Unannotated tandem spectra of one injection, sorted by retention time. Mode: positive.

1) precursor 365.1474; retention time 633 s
Product m/z	90.9775	116.9932	158.9641	226.9520	227.9562	228.9484	243.1000	342.8463	363.2070	363.2466
I(rel)	953	41	702	999	95	51	117	42	56	73

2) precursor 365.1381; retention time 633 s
Product m/z	90.9778	158.9651	161.0221	162.9991	226.9515	230.9884	243.1002	297.1183	363.1324	363.2384	365.1377
I(rel)	107	170	23	18	252	15	13	12	15	28	999

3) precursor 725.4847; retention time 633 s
Product m/z	90.9799	158.9625	226.9581	258.9160	288.1898	430.9192	644.7477	685.3886	685.4400	686.4445	686.5040	687.4404	705.4722	705.6461	705.8012	705.9672	706.1483	706.4703	706.8317	722.5318	723.8936	725.4862
I(rel)	78	100	97	58	60	58	48	124	999	572	70	115	73	46	137	46	251	164	84	65	73	270

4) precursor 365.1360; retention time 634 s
Product m/z	90.9769	158.9652	226.9519	227.9554	363.2419	365.1367
I(rel)	218	263	223	29	20	999

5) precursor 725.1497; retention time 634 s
Product m/z	158.9664	184.8911	226.9478	420.8825	664.4642	685.4351	686.4413	687.4529	705.8173	706.1518	706.4920	706.8195	721.4930	722.5198	723.5136	725.1495
I(rel)	57	52	48	41	48	999	411	67	56	188	185	75	64	53	63	470

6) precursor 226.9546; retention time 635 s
Product m/z	90.9772	158.9645
I(rel)	999	444

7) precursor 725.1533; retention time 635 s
Product m/z	136.0007	158.9597	226.9478	430.9186	439.2191	515.1631	685.4349	686.4460	687.4503	691.0314	704.4595	705.4671	705.8111	706.1540	706.4776	706.8281	709.8070	709.9871	721.4650	722.4975	723.1431	725.1589
I(rel)	46	46	58	50	54	48	999	515	139	58	46	104	46	149	103	54	66	58	71	47	44	553

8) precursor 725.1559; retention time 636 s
Product m/z	81.0321	87.0444	158.9606	226.9528	261.1724	337.1066	420.8889	685.4357	686.4414	687.4379	704.4645	705.4387	705.4667	705.7999	706.1455	706.4915	706.8129	709.4873	722.5157	723.4396	723.4932	725.1524
I(rel)	58	38	48	136	43	39	61	747	369	100	40	39	38	62	130	125	53	41	51	37	46	999

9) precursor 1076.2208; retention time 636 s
Product m/z	158.9644	226.9528	227.9552	313.9615	336.9247	362.9330	371.1639	430.9101	437.1876	566.9071	598.9213	634.8778	647.4376	702.8660	770.8593	771.1772	838.8077	1046.6996	1047.2002	1061.0054	1073.7563	1076.2246
I(rel)	130	999	71	51	52	176	73	330	70	67	57	63	63	87	140	57	97	54	81	54	111	856

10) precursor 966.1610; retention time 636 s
Product m/z	158.9624	201.9687	226.9524	294.9402	326.9545	362.9320	420.8885	430.9125	556.8676	624.9914	692.8507	760.8330	771.2538	771.3239	827.8793	830.7758	924.7870	931.6405	932.1522	932.6595	952.3174	966.1680
I(rel)	115	91	999	94	91	210	191	191	118	91	97	99	102	91	83	99	121	107	102	86	107	548

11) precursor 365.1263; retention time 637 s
Product m/z	90.9775	158.9653	226.2597	226.9512	228.9546	231.0955	243.1037	363.1853	363.2474
I(rel)	938	599	53	999	52	45	45	59	82

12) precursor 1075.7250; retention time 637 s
Product m/z	135.0029	158.9648	226.9520	362.9271	365.1335	430.9081	437.8772	529.0000	566.8924	651.7106	709.3712	770.8421	802.7913	906.8177	907.2013	938.7928	1003.6647	1047.6876	1047.7495	1053.2273	1059.5353	1075.7278
I(rel)	108	241	639	167	96	450	62	108	62	106	71	119	81	94	81	73	65	71	114	110	71	999

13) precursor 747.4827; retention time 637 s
Product m/z	200.9550	226.9535	243.9382	379.9243	430.9135	447.9156	474.9334	668.9457	698.5587	709.3925	724.6795	724.8080	725.1514	725.4843	725.8337	735.8868	744.1682	744.5127	744.8478	745.1766	745.5218	747.4854
I(rel)	151	999	164	139	151	246	117	151	139	246	117	570	526	504	255	148	274	217	217	407	164	492

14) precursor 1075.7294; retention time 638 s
Product m/z	90.9772	158.9591	226.9537	227.9523	294.9428	298.9764	362.9254	430.9167	498.8950	634.9006	702.8688	770.8502	771.8537	838.8579	1047.2191	1047.7667	1053.2229	1056.5868	1068.4243	1073.2588	1073.7277	1075.7283
I(rel)	51	49	518	48	60	63	103	157	137	98	51	155	46	56	48	44	110	46	48	67	53	999

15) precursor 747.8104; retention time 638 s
Product m/z	158.9615	200.9505	226.9548	264.1918	270.9762	294.9406	311.0089	362.9261	430.9118	709.3868	710.3746	724.8168	725.1552	725.4752	725.8255	726.1647	743.9097	744.1586	744.5333	744.7009	744.8278	745.5214
I(rel)	151	234	538	118	154	136	165	192	228	257	163	591	999	355	612	236	115	266	127	168	360	228

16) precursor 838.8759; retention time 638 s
Product m/z	158.9646	226.9530	294.9403	296.9653	298.9736	362.9287	363.9279	430.9141	431.9156	498.8977	566.8906	634.8665	702.8107	702.8677	770.8453	821.5361	836.5397	837.0296
I(rel)	277	999	75	54	71	270	63	340	64	88	328	97	49	263	84	92	47	50

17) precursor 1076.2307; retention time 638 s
Product m/z	158.9653	226.9522	265.9586	294.9319	317.0233	337.1046	362.9285	364.3608	366.1371	430.9185	436.9989	498.9129	634.8664	770.8558	771.8482	838.8621	906.8146	974.8655	1048.2191	1052.7260	1053.2312	1076.2284
I(rel)	119	582	57	46	48	42	87	56	39	87	47	108	54	135	55	46	54	52	56	42	66	999

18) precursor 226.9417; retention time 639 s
Product m/z	90.9774	158.9638
I(rel)	999	392

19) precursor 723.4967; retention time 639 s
Product m/z	81.0326	87.0453	158.9638	226.9514	258.1591	312.9871	337.1062	420.8868	447.9032	478.4178	685.4399	685.7271	686.4343	687.4569	691.9991	706.1470	719.4896	720.4759	720.9515	721.4282	721.4980	723.4904
I(rel)	66	120	109	163	53	53	48	49	99	56	999	54	304	82	66	91	52	69	59	49	135	76

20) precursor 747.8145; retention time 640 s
Product m/z	158.9640	200.9537	226.9542	362.9251	430.9156	437.1916	705.8057	709.3837	710.3961	724.8193	724.8914	725.1552	725.2397	725.4933	725.8266	726.1525	726.5039	744.1718	744.5103	744.8409	745.1796	745.4962
I(rel)	169	131	482	166	114	127	101	118	101	999	105	914	105	624	491	195	114	259	237	202	315	169

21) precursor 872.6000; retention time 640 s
Product m/z	158.9646	184.8928	226.9515	294.9321	306.2070	345.2363	362.9263	430.9052	498.9110	559.5200	560.5350	561.5285	566.8904	702.8776	821.5463	827.5554	845.0612	849.5961	869.7217	869.7606	869.8134	870.1786
I(rel)	334	77	999	72	70	70	220	123	180	393	143	70	340	92	92	70	70	75	70	77	107	70

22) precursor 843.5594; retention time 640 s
Product m/z	158.9663	162.9989	200.9541	226.9536	230.9847	362.9294	498.8920	569.3532	806.5439	807.5860	821.5138	821.5634	821.8981	822.2208	839.6969	841.2487	841.3187	841.5745	841.7316	841.8068	841.9295	843.5541
I(rel)	408	159	162	999	105	281	138	111	111	116	259	170	235	122	113	165	135	281	108	124	132	753

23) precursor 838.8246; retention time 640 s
Product m/z	158.9626	200.9511	226.9523	294.9129	294.9442	362.9300	430.9138	498.8894	566.8907	634.8798	702.8569	770.8520	791.5493	820.5627	821.8832	823.0944	836.5457	837.0363
I(rel)	87	48	999	43	164	353	297	51	149	96	177	81	49	49	62	47	54	68

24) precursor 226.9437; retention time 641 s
Product m/z	90.9771	158.9652
I(rel)	999	261

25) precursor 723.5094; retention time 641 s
Product m/z	87.0449	90.9766	175.9553	226.9515	277.1767	337.1061	685.4374	686.4465	687.4451	705.7855	720.1622	720.4884	720.7723	720.9865	721.1321	721.4271	721.5026
I(rel)	119	63	65	356	67	63	999	491	77	63	74	119	70	72	79	74	196

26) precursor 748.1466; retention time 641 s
Product m/z	158.9642	226.9500	227.9707	243.9451	270.9767	294.9317	362.9226	372.7081	430.9120	485.5774	540.8868	702.4532	709.3836	711.5915	724.8156	725.1495	725.4853	725.8177	726.1696	726.5123	744.4889	744.8368
I(rel)	107	528	121	116	110	147	116	116	274	102	107	107	220	119	920	999	700	917	192	135	254	322

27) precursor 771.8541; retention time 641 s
Product m/z	90.9785	158.9660	226.9521	227.9534	362.9279	430.9183	498.8066	498.9035	499.9042	566.8930	634.8785	724.8148	769.6217
I(rel)	68	160	999	47	80	167	41	261	40	195	81	84	59

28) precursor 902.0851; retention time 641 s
Product m/z	158.9661	226.9513	243.9424	362.9263	430.9144	498.9064	559.5132	587.5519	588.5568	634.8754	702.8625	725.1561	770.8456	879.5960	880.2686	898.1934	899.0287	899.1489	899.6163	899.8437	899.9644	900.2877
I(rel)	208	999	87	472	230	161	300	150	121	74	110	69	100	134	157	112	119	109	241	76	434	163

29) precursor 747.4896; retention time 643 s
Product m/z	90.9775	158.9613	200.9513	226.9442	362.9260	431.9172	437.1898	447.8961	472.9103	474.9456	475.0021	709.3878	710.0678	724.8153	725.1598	725.4912	725.8224	726.1595	744.1566	744.5060	744.8416	747.4977
I(rel)	249	243	136	360	464	113	113	147	139	122	116	125	122	399	829	999	739	192	133	371	204	249

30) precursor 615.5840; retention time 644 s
Product m/z	132.9886	170.9642	177.0048	191.0339	204.9847	226.9524	271.9826	311.0169	315.2871	344.2169	354.2425	480.9098	574.3719	598.3834	611.8876	611.9448	612.3943	612.6108	612.9229	613.3302	613.4160	615.5798
I(rel)	57	58	60	67	71	142	57	55	55	64	66	55	66	57	115	57	166	74	83	112	85	999

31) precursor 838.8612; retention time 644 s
Product m/z	90.9777	135.9060	158.9657	216.9280	226.8859	226.9525	227.9559	294.9387	362.9280	430.9164	498.9024	566.8889	632.4440	634.8823	702.8707	742.4378	770.8544	825.9015
I(rel)	54	47	294	41	65	999	65	68	294	188	70	333	48	144	186	45	61	42

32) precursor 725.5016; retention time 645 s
Product m/z	87.0438	226.9533	295.8611	315.1902	685.4363	686.4415	687.4426	703.4557	709.4749	710.1362	713.2762	719.5104	721.9802	722.5068	723.1483	723.8481	723.9894	725.4938
I(rel)	51	89	25	25	371	204	39	35	40	29	27	28	33	49	27	37	58	999

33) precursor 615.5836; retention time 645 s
Product m/z	90.9718	159.1459	177.0169	204.9836	226.9547	311.9276	337.1075	338.1069	364.0915	397.1811	403.0486	551.3486	573.3566	611.8923	612.4026	612.8340	612.8828	612.9227	613.0590	613.4450	613.6279	615.5782
I(rel)	45	33	37	33	34	37	83	34	39	37	48	42	109	72	40	40	49	56	44	33	34	999

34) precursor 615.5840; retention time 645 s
Product m/z	158.9619	184.9824	216.9241	226.9547	340.1251	343.2173	362.9255	450.3590	476.3557	480.9121	542.6831	547.0142	552.4568	573.3564	582.3506	583.3859	595.5659	611.8990	612.3902	612.9021	613.3438	615.5839
I(rel)	29	15	16	76	16	25	16	16	17	19	16	21	15	25	16	17	15	69	47	17	16	999

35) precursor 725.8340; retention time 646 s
Product m/z	226.9517	227.9474	270.0121	306.1945	318.9329	337.1061	394.2521	675.4310	685.3589	685.4420	686.3854	686.4382	687.4500	691.0016	704.4643	705.8149	723.8311	723.9345	724.0034	724.1710	724.2490	725.8341
I(rel)	95	33	32	38	37	63	32	57	42	445	51	251	40	46	36	57	47	48	123	33	88	999

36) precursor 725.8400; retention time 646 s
Product m/z	200.1271	226.9521	362.9310	663.4584	685.3774	685.4380	686.4396	687.4507	704.4455	706.5073	722.5037	723.2184	723.4287	723.9967	724.0386	724.2498	725.8314
I(rel)	49	165	29	43	71	579	212	38	39	29	40	29	33	30	33	88	999

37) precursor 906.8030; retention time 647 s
Product m/z	90.9780	158.9650	226.9518	227.9592	294.9423	362.9291	430.9144	431.9086	434.9500	502.9430	566.8914	634.8675	702.8753	770.8449	804.5911	873.0748	879.9622	888.1080	902.5998	903.0618	903.1213	903.9930
I(rel)	75	144	999	55	56	240	262	70	49	47	90	133	79	113	49	53	60	46	114	48	75	52

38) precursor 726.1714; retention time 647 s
Product m/z	87.0479	186.1342	200.9555	226.9512	315.2070	430.9088	462.4575	511.8152	664.4637	685.4435	686.4437	687.4291	705.4515	705.5123	705.8093	706.1466	720.8754	723.6531	724.0104	724.2568	724.5060	726.1672
I(rel)	48	42	54	177	62	47	41	41	48	770	409	72	48	39	85	69	44	39	154	128	162	999

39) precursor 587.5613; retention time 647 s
Product m/z	87.0439	90.9790	158.9369	180.1154	197.0807	197.1136	200.9559	226.9511	298.9756	299.0131	313.1540	320.8662	352.8937	362.9476	450.9562	517.0444	549.4987	567.3572	571.3713	584.5389	585.4830	585.5543
I(rel)	215	578	248	281	256	198	190	999	256	281	215	198	289	330	256	223	223	223	190	314	190	537

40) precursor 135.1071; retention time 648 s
Product m/z	105.0428	121.0903	123.9676	124.9672	132.0800	135.1050
I(rel)	39	160	26	23	44	999

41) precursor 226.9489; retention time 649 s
Product m/z	90.9775	158.9646
I(rel)	999	435

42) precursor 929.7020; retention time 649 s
Product m/z	87.0466	158.9623	226.9517	252.8810	270.9954	337.1057	362.9268	402.9500	430.9145	542.0624	566.8932	587.5525	588.5489	615.4951	615.5828	616.5881	617.5836	793.9600	861.6113	898.8312	907.6323	927.7955
I(rel)	113	78	291	71	58	97	67	67	76	71	64	117	78	65	999	293	60	60	86	69	65	85

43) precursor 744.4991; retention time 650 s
Product m/z	90.9771	129.9895	150.1266	158.9672	200.9574	226.9541	227.9532	270.9783	362.9286	430.9176	447.9194	469.9280	724.5043	724.9904	725.1532	725.4954	725.8376	726.1624	726.5002	742.5003	742.8442	744.5044
I(rel)	102	64	303	179	120	390	80	67	215	124	83	101	77	73	174	270	255	195	77	137	75	999

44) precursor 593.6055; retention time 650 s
Product m/z	158.9662	226.9531	281.2403	283.2595	297.3087	309.3280	310.2694	310.3107	311.0053	311.3135	312.3351	327.3391	337.1093	497.3033	551.3954	568.9818	590.3446	590.4043	590.5082	590.7464	591.0830	593.6044
I(rel)	149	177	73	67	60	121	58	999	56	192	86	108	86	71	69	56	80	254	90	62	71	861

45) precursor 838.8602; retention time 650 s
Product m/z	90.9776	158.9668	173.0796	226.9524	230.9822	265.9649	294.9380	362.9271	430.8648	430.9138	498.8992	566.8831	567.8975	634.8744	635.8694	702.8654	770.8530	836.5834
I(rel)	49	170	46	999	49	47	77	299	50	243	159	202	85	136	55	124	42	43

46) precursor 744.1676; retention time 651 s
Product m/z	150.1282	158.9664	226.9515	270.9772	334.8869	336.9340	469.9265	474.9519	608.8898	702.5035	713.5330	722.3267	724.7698	725.5034	725.8314	726.1667	726.4882	727.4120	740.5127	741.4747	742.5153	744.1697
I(rel)	242	196	514	115	76	76	121	89	127	76	75	78	78	367	375	168	99	82	73	119	293	999

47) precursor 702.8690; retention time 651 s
Product m/z	158.9636	226.9514	227.9561	294.9369	337.1073	362.9289	365.1349	430.9121	431.9176	498.8985	566.8985	698.9434	699.4648	700.4580
I(rel)	240	999	82	69	40	120	105	489	45	103	42	70	92	40

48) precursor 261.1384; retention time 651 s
Product m/z	90.9795	119.0873	132.9819	143.0911	144.9845	147.0772	162.0466	178.1581	218.1111	246.1595
I(rel)	838	709	999	612	773	580	838	709	516	548

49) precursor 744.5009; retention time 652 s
Product m/z	87.0422	129.9873	150.1301	158.9633	226.9518	265.9661	417.2593	469.9247	724.7531	724.8170	725.1583	725.5043	725.8408	726.1754	741.4703	741.5446	741.9257	742.0002	742.5129	742.8601	742.9899	744.4997
I(rel)	49	39	194	76	143	39	37	44	91	89	54	197	192	176	41	36	42	41	50	57	44	999

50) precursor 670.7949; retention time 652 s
Product m/z	158.9616	163.0049	226.9529	228.9644	311.2975	312.2991	337.1049	362.9284	420.8742	430.9179	466.1384	617.6002	641.9345	646.8768	651.6373	651.9639	655.4548	667.4558	667.7858	668.1309	668.4518	668.6313
I(rel)	168	168	999	96	120	130	113	195	99	110	113	110	99	116	185	110	123	383	469	219	161	161

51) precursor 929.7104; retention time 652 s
Product m/z	147.0051	158.9647	162.0501	162.9979	184.8888	216.9261	224.9962	226.9503	228.9581	252.8754	296.9443	298.9747	337.1070	362.9291	430.9146	521.8961	615.5864	616.5846	692.8645	765.3920	907.6639	908.1117
I(rel)	57	140	61	63	78	65	61	394	107	67	57	73	63	82	161	65	999	423	65	65	73	73

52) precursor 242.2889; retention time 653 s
Product m/z	107.9664	155.9638	158.9664	172.9736	175.0355	184.2072	186.2249	242.2856
I(rel)	51	23	23	18	17	28	28	999

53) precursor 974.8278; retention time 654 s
Product m/z	158.9649	162.9947	226.9533	294.9447	336.9368	358.9611	362.9272	410.0959	430.8305	430.9155	432.9344	498.9005	502.9903	566.8790	626.8672	634.8448	634.8892	702.8654	703.9091	770.8513	838.8388	970.1574
I(rel)	399	59	999	62	51	55	266	51	69	483	48	117	50	84	50	66	91	301	58	188	184	58

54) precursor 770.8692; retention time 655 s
Product m/z	158.9640	226.9533	227.9561	362.9295	430.9172	498.9050	499.9016	566.8849	634.8832	744.1748	744.4523	744.4998	744.8323	745.1699
I(rel)	217	999	52	223	224	225	61	185	128	51	46	128	98	66

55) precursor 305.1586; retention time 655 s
Product m/z	83.8901	84.9703	90.9818	91.0534	170.0323	212.2221	212.2442	213.1306	238.9391	264.9624	266.2848	303.1313	303.1932	303.3036	305.1578
I(rel)	47	33	34	83	20	27	28	22	23	20	20	24	20	44	999

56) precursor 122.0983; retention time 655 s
Product m/z	80.9425	82.0683	106.0644	122.0973
I(rel)	94	99	80	999

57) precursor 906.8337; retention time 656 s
Product m/z	158.9628	226.9528	228.9549	243.9446	362.9286	430.9175	498.8997	566.8856	588.5452	634.8817	635.8788	702.8647	770.8430	861.2487	872.5801	880.2512	902.5998	903.1254
I(rel)	139	999	52	45	338	190	123	47	50	272	42	235	94	44	44	65	116	67

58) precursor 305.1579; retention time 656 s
Product m/z	91.0549	107.0713	212.2376	218.9115	237.1152	303.1461	303.1838	305.1583
I(rel)	57	27	57	16	18	101	21	999

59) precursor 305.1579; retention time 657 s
Product m/z	80.0483	82.9453	84.9845	90.9755	91.0561	158.0436	170.0300	181.0820	193.2029	212.2392	213.2408	286.9594	303.1565	305.1575
I(rel)	25	23	28	15	25	14	18	14	18	36	18	13	29	999

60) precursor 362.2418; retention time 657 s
Product m/z	90.9774	158.9642	226.9514	227.9533	285.1818	311.1504	332.1423	360.3600	362.2423
I(rel)	815	999	978	53	43	54	41	98	888

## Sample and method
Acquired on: maXis
Run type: pooled QC
Project: Danone fermentation study
Keywords: fecal, fermentation, fermented foods
